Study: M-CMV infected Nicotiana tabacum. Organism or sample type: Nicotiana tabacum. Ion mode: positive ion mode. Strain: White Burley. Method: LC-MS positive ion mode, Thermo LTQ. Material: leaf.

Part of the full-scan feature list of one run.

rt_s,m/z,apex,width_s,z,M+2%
1,154.8,5.2e5,2,1,-
1,136.9,2.3e5,2,-,-
1,151.0,1.5e5,2,-,-
1,182.9,1.3e5,2,-,-
1,165.0,9.9e4,2,-,-
31,249.9,9.4e4,6,-,-
33,146.1,7.5e5,5,-,-
33,138.2,8.6e5,6,-,-
33,180.1,2.9e5,5,-,-
33,248.2,1.7e5,3,-,-
33,147.1,1.6e5,5,-,-
33,140.8,9.8e4,5,-,-
33,212.1,9.0e4,4,-,-
33,134.2,7.3e4,4,-,-
34,184.7,5.1e5,5,-,-
34,278.6,1.3e5,2,-,-
34,180.7,7.8e5,5,-,-
34,250.7,2.5e5,5,-,-
34,134.9,2.0e5,5,-,-
34,248.8,2.0e5,3,-,-
34,262.2,8.4e4,4,-,-
34,138.8,4.0e6,5,1,-
34,105.0,8.5e5,5,1,17
34,120.9,6.4e5,4,-,-
34,148.9,4.2e5,5,-,-
34,119.0,3.6e5,5,-,-
34,232.9,3.3e5,5,-,-
34,234.1,3.1e5,5,-,-
34,178.9,3.1e5,5,-,-
34,156.9,2.4e5,6,-,-
34,212.8,8.7e4,2,-,-
34,364.0,7.9e4,4,-,-
34,348.7,7.0e4,6,-,-
35,122.9,8.0e6,5,1,13
35,166.7,4.8e6,5,1,-
35,150.9,3.7e6,5,1,-
35,136.8,2.1e6,5,-,-
35,218.8,1.2e6,5,-,-
35,152.9,1.1e6,5,1,-
35,164.8,9.7e5,5,-,-
35,234.7,9.2e5,5,1,16
35,194.7,6.6e5,5,-,-
35,220.9,3.9e5,5,1,14
35,89.0,3.7e5,5,-,-
35,219.9,3.4e5,5,-,-
35,184.1,2.9e5,2,-,-
35,133.0,2.6e5,5,-,-
35,156.2,2.4e5,4,-,-
35,262.8,1.7e5,4,-,-
35,246.9,1.3e5,4,-,-
35,120.2,1.0e5,5,-,-
35,348.1,9.7e4,4,-,-
35,142.9,9.4e4,5,-,-
35,177.0,7.9e4,5,-,-
35,502.9,7.7e4,2,-,-
35,217.0,7.2e4,5,-,-
35,148.3,7.1e4,5,-,-
37,170.9,2.2e5,4,-,-
37,320.9,1.1e5,2,-,-
37,404.7,9.1e4,1,-,-
37,488.8,8.0e4,2,-,-
37,84.9,1.5e5,3,-,-
38,168.8,1.4e6,2,-,-
38,206.9,1.1e6,2,1,22
38,290.9,8.5e5,2,1,-
38,374.7,5.1e5,2,1,29
38,542.7,5.0e5,2,-,-
38,458.8,3.5e5,2,-,-
38,544.8,2.2e5,2,-,-
38,626.6,1.9e5,1,1,-
38,628.7,1.4e5,2,1,-
38,710.6,1.3e5,2,1,-
38,460.8,1.3e5,2,-,-
38,712.5,1.1e5,2,1,28
38,794.5,1.1e5,2,-,-
38,544.0,9.9e4,2,-,-
38,526.8,8.6e4,2,-,-
38,275.0,8.3e4,2,-,-
38,358.9,7.9e4,2,-,-
38,191.0,7.7e4,2,-,-
38,442.8,7.6e4,2,-,-
38,380.9,7.1e4,1,-,-
38,112.0,1.1e5,3,-,-
38,219.1,3.0e5,1,-,-
38,253.0,1.9e5,3,-,-
38,196.8,1.2e5,1,-,-
38,112.9,1.2e5,1,-,-
38,280.9,1.1e5,1,-,-
38,364.7,8.7e4,1,-,-
38,175.1,8.6e4,2,-,-
39,104.0,5.2e6,3,1,6
39,185.0,3.5e5,1,-,-
39,133.0,2.7e5,1,-,-
39,243.1,1.7e5,2,-,-
39,172.0,1.4e5,1,-,-
39,134.0,6.9e5,2,-,-
39,293.0,4.1e5,1,1,-
39,225.1,2.2e5,2,1,-
39,90.0,2.0e5,2,-,-
39,181.0,1.6e5,5,-,-
40,147.1,3.5e6,3,-,-
40,84.0,2.3e5,1,-,-
40,249.8,1.1e5,2,1,-
40,321.0,8.3e4,2,1,-
40,120.0,4.2e5,2,1,4
40,307.0,9.7e4,2,1,-
41,148.1,1.1e6,2,1,-
41,170.1,6.5e5,3,1,-
41,357.1,4.1e5,2,1,7
41,204.3,3.7e5,2,-,-
41,339.2,2.0e5,2,1,8
41,356.1,1.8e5,2,-,-
41,375.1,1.5e5,2,1,-
41,187.2,1.4e5,3,-,-
41,205.2,1.8e6,3,1,3
41,350.0,2.7e5,2,1,8
41,187.9,2.0e5,3,1,5
41,332.1,1.7e5,3,1,-
41,367.2,1.0e5,2,-,-
41,368.0,8.2e4,3,-,-
42,163.0,9.4e5,3,1,2
42,169.1,4.7e5,2,-,-
42,145.0,3.3e5,2,-,-
42,202.1,2.7e5,3,1,-
42,194.9,2.3e5,2,1,-
42,176.2,1.2e5,2,-,-
42,349.3,1.2e5,2,-,-
42,198.0,2.5e6,3,1,2
42,325.1,4.5e5,2,1,9
42,228.1,9.6e4,4,1,6
42,180.2,1.6e5,4,-,-
43,118.1,5.1e5,2,1,-
43,242.1,2.0e5,2,1,-
43,146.1,1.0e5,2,-,-
44,137.0,3.4e5,3,-,-
44,191.1,1.8e5,3,1,-
44,138.0,1.7e5,2,1,-
44,154.0,2.9e5,2,1,4
44,374.3,2.5e5,2,-,-
44,93.0,1.7e5,4,1,-
44,360.1,1.5e5,3,1,-
44,373.4,9.4e4,2,-,-
44,160.1,9.0e4,2,-,-
45,231.0,9.3e4,2,1,-
45,116.0,1.5e6,2,1,-
45,86.0,3.8e5,2,1,-
45,417.0,2.7e5,2,1,4
45,434.1,1.4e6,3,1,4
45,193.1,6.1e5,3,1,-
45,850.0,1.4e5,2,1,14
45,255.1,1.1e5,3,-,-
45,307.9,1.0e5,2,-,-
45,224.9,7.3e4,4,-,-
46,98.1,2.1e5,2,-,-
46,272.1,1.3e6,2,1,9
47,226.1,3.3e5,3,1,-
47,286.1,5.2e5,2,1,-
47,118.1,2.3e5,2,-,-
48,210.1,3.4e6,4,1,2
48,242.0,3.2e5,5,1,-
48,184.1,7.1e4,2,-,-
48,131.1,4.1e5,2,1,20
49,247.9,1.1e5,2,-,-
49,175.2,9.9e4,2,1,-
49,360.1,8.6e5,2,1,4
49,174.1,2.4e5,2,-,-
49,702.0,9.4e4,2,-,-
50,335.2,1.3e5,2,1,3
50,255.1,8.7e5,2,1,2
50,168.1,1.2e5,3,-,-
51,144.1,2.4e5,2,-,-
51,179.2,8.1e4,2,-,-
51,150.1,2.6e5,2,-,-
51,172.1,2.2e5,2,1,-
52,272.2,1.2e5,2,1,-
52,162.0,7.8e4,2,-,-
52,102.0,6.7e5,2,1,-
52,84.0,6.7e5,2,1,-
52,330.1,2.0e5,2,1,-
53,322.0,1.9e5,4,1,7
53,152.0,3.8e6,3,1,1
53,135.0,5.3e5,3,-,-
54,161.1,1.1e5,2,-,-
54,157.0,7.0e4,4,-,-
55,136.0,4.9e6,2,1,-
57,146.1,4.6e5,2,-,-
58,118.0,2.0e6,2,1,1
58,244.1,2.0e5,2,1,-
58,220.2,7.0e4,2,1,-
60,256.1,5.4e5,2,1,4
60,130.0,2.1e5,2,1,-
60,242.1,2.0e5,2,1,-
60,515.4,2.3e5,2,1,7
61,186.1,8.7e4,2,-,-
61,91.0,8.0e4,24,-,-
64,132.1,3.3e5,2,-,-
64,168.0,3.2e5,2,-,-
65,170.0,5.0e6,2,1,1
65,338.9,3.9e5,2,1,4
66,149.1,2.2e6,2,1,-
67,515.4,2.0e5,2,1,6
67,240.2,1.3e5,2,1,-
68,153.0,2.1e7,2,1,5
68,305.9,1.2e5,2,-,-
68,306.9,1.0e5,2,1,-
68,304.1,1.8e5,2,-,-
68,150.1,4.0e5,2,1,-
69,279.1,2.2e5,2,-,-
69,179.1,5.5e5,2,1,-
69,515.4,9.9e4,1,1,-
69,286.2,7.2e4,2,-,-
70,341.3,1.2e5,1,1,9
70,314.1,8.6e4,3,1,19
70,163.1,7.1e7,2,1,1
70,324.8,3.3e6,2,1,3
70,324.0,6.1e5,2,-,-
70,323.2,2.4e5,3,-,-
70,361.0,2.1e5,2,1,-
70,235.7,1.2e5,8,1,-
70,195.2,1.1e5,2,-,-
70,363.0,7.9e4,2,-,-
70,360.3,7.3e4,3,-,-
72,222.0,2.0e5,3,1,-
73,93.0,4.3e5,5,1,-
76,515.4,1.8e6,2,1,6
76,210.0,2.3e5,6,1,-
76,258.3,1.7e5,2,-,-
77,316.1,1.1e5,3,1,-
77,202.2,8.8e5,2,1,-
79,124.0,2.0e5,2,1,5
79,256.2,8.2e4,3,-,-
79,179.1,6.5e5,2,1,-
79,332.2,2.8e5,2,1,2
79,130.0,1.3e5,2,-,-
79,357.3,1.3e5,2,1,7
79,161.1,3.9e6,2,1,-
79,321.6,1.1e5,4,-,-
79,233.9,8.7e4,2,-,-
80,515.4,4.0e5,2,1,9
80,147.0,1.4e5,3,1,-
80,95.8,9.2e4,6,-,-
80,340.9,1.2e5,3,1,6
81,459.4,1.4e5,2,1,7
82,186.1,4.9e6,2,1,2
82,371.0,7.1e5,2,1,5
82,185.2,1.0e5,3,-,-
82,138.1,2.1e6,2,1,1
82,367.0,1.2e5,2,1,9
83,182.1,4.8e5,2,1,-
83,245.1,6.6e5,2,1,-
83,488.9,3.1e5,2,1,-
84,599.5,1.3e5,2,1,9
84,193.0,1.2e5,2,-,-
85,256.0,4.5e5,2,1,3
85,136.0,1.0e5,2,-,-
87,205.0,3.5e5,2,1,-
87,168.1,2.0e5,2,-,-
88,166.1,2.6e5,2,1,-
88,176.1,1.9e5,2,1,8
89,132.0,1.6e6,2,1,-
91,95.7,1.5e5,10,-,-
92,348.3,1.0e5,3,1,-
92,208.1,9.6e4,3,-,-
92,135.1,2.4e7,2,1,1
92,269.0,1.4e6,2,1,2
92,412.9,7.0e4,2,1,-
92,268.3,2.1e5,2,-,-
92,157.1,7.1e4,3,-,-
93,132.1,1.6e6,2,1,-
93,266.0,1.7e5,2,-,-
94,284.1,1.4e5,1,1,-
94,180.1,1.1e5,3,-,-
95,168.1,2.2e5,2,-,-
96,126.1,1.4e5,2,-,-
99,169.1,2.4e5,2,-,-
99,237.8,2.5e5,3,-,-
100,474.4,2.6e5,2,1,3
101,270.1,2.4e5,2,1,-
103,167.9,1.8e5,2,-,-
104,95.6,1.7e5,4,-,-
104,161.0,1.3e5,2,-,-
104,88.0,8.1e6,2,1,-
104,96.1,4.4e5,7,-,-
104,358.3,8.1e4,2,1,-
106,789.6,1.6e5,2,1,11
106,270.1,4.3e5,2,1,4
106,282.1,2.2e5,3,1,-
107,236.9,2.5e5,2,1,6
109,220.0,1.1e6,2,1,6
109,439.1,2.0e5,1,1,12
109,789.7,1.2e5,2,1,-
109,403.8,7.4e4,3,1,-
109,242.1,7.2e4,3,-,-
110,91.0,8.0e4,16,-,-
112,627.6,1.6e5,2,1,9
112,185.1,8.0e4,2,-,-
114,174.1,7.1e6,1,1,1
114,173.2,3.7e6,1,-,-
114,172.2,2.2e6,1,-,-
114,347.0,3.7e5,1,1,4
114,346.1,3.3e5,1,-,-
114,345.1,2.8e5,1,-,-
114,344.1,1.9e5,1,-,-
115,171.2,6.8e5,2,-,-
115,243.3,1.7e5,2,1,11
116,166.0,5.5e6,2,1,1
116,331.0,3.0e5,2,1,-
116,627.6,1.2e5,2,-,-
116,188.1,8.7e4,2,-,-
116,225.2,7.1e4,3,1,-
118,270.1,1.0e5,2,1,-
120,122.0,9.4e6,2,1,1
120,243.1,1.5e5,3,1,-
120,195.0,1.3e5,3,-,-
120,400.1,7.8e4,3,1,-
122,348.1,1.6e5,2,1,5
122,182.1,7.2e4,3,-,-
124,184.1,1.1e5,2,-,-
125,316.3,1.3e5,2,1,8
126,220.1,7.5e5,2,1,2
126,461.1,1.1e5,2,1,6
126,242.1,1.0e5,2,-,-
126,391.3,8.7e4,3,-,-
127,265.2,1.0e5,2,1,-
129,250.2,3.6e5,1,1,14
129,448.4,2.4e5,1,1,5
129,229.0,7.8e4,2,-,-
133,319.3,3.7e5,2,1,3
134,306.2,1.0e5,2,-,-
134,298.1,9.9e4,2,1,-
134,300.3,7.8e4,2,-,-
134,307.3,7.0e4,2,1,-
135,387.1,1.4e5,2,1,-
135,95.7,3.0e5,4,-,-
135,161.1,1.3e5,2,-,-
136,210.1,8.5e6,2,1,2
136,419.2,1.4e6,2,1,5
136,418.4,4.6e5,2,-,-
136,232.2,9.0e4,2,1,-
136,209.2,1.1e6,2,-,-
137,205.1,6.8e5,2,1,-
139,96.1,6.4e5,3,-,-
139,316.3,4.4e5,2,1,3
139,256.1,7.1e4,2,-,-
140,545.2,1.3e5,2,1,6
140,442.1,9.2e4,2,1,-
140,295.2,8.6e4,3,-,-
141,194.1,1.0e5,4,-,-
141,387.0,1.7e5,2,1,-
142,300.4,1.3e5,2,-,-
142,96.0,4.8e5,3,-,-
142,130.1,3.2e5,2,1,-
142,318.2,1.6e5,2,1,-
144,231.2,9.8e4,2,-,-
145,204.1,8.1e4,3,-,-
145,221.0,7.1e4,2,1,-
146,95.6,2.5e5,7,-,-
148,295.1,1.1e5,4,-,-
151,114.0,5.2e5,2,1,-
152,300.2,7.3e4,2,-,-
155,96.0,6.1e5,8,-,-
156,95.6,2.3e5,4,-,-
157,197.1,1.1e6,2,-,-
157,198.1,3.3e5,2,1,-
157,213.9,8.4e4,2,-,-
157,404.0,3.9e5,2,1,-
157,195.9,1.3e5,22,-,-
157,409.2,8.1e4,2,1,-
158,284.1,8.8e4,2,1,25
158,187.0,7.7e5,2,1,-
158,360.1,2.0e5,2,1,9
158,192.2,9.5e4,2,1,-
158,338.0,7.4e4,2,1,-
158,169.1,3.4e6,2,-,-
158,186.0,2.5e6,2,-,-
158,170.1,8.6e5,2,1,-
158,191.1,3.9e5,2,-,-
158,337.0,1.1e5,2,-,-
159,168.3,5.1e5,2,-,-
159,375.1,1.6e5,2,-,-
159,324.2,8.8e4,2,1,-
159,254.2,8.4e4,2,1,-
159,376.1,7.4e4,2,1,-
160,185.1,9.1e6,2,-,-
160,201.9,2.8e6,2,1,-
160,391.0,8.7e5,2,1,5
160,368.2,6.6e5,2,-,-
160,207.1,6.3e5,2,1,-
160,623.1,2.1e5,2,-,-
160,367.2,7.9e4,3,-,-
160,368.9,3.8e6,2,1,3
160,385.8,3.9e5,2,-,-
160,390.3,2.2e5,2,-,-
160,291.2,8.6e4,2,-,-
162,195.9,1.1e5,6,-,-
163,344.3,7.9e4,2,1,25
164,347.3,8.0e4,2,1,12
165,96.1,8.2e5,7,-,-
167,202.0,9.1e6,2,1,-
167,222.1,1.5e5,2,1,-
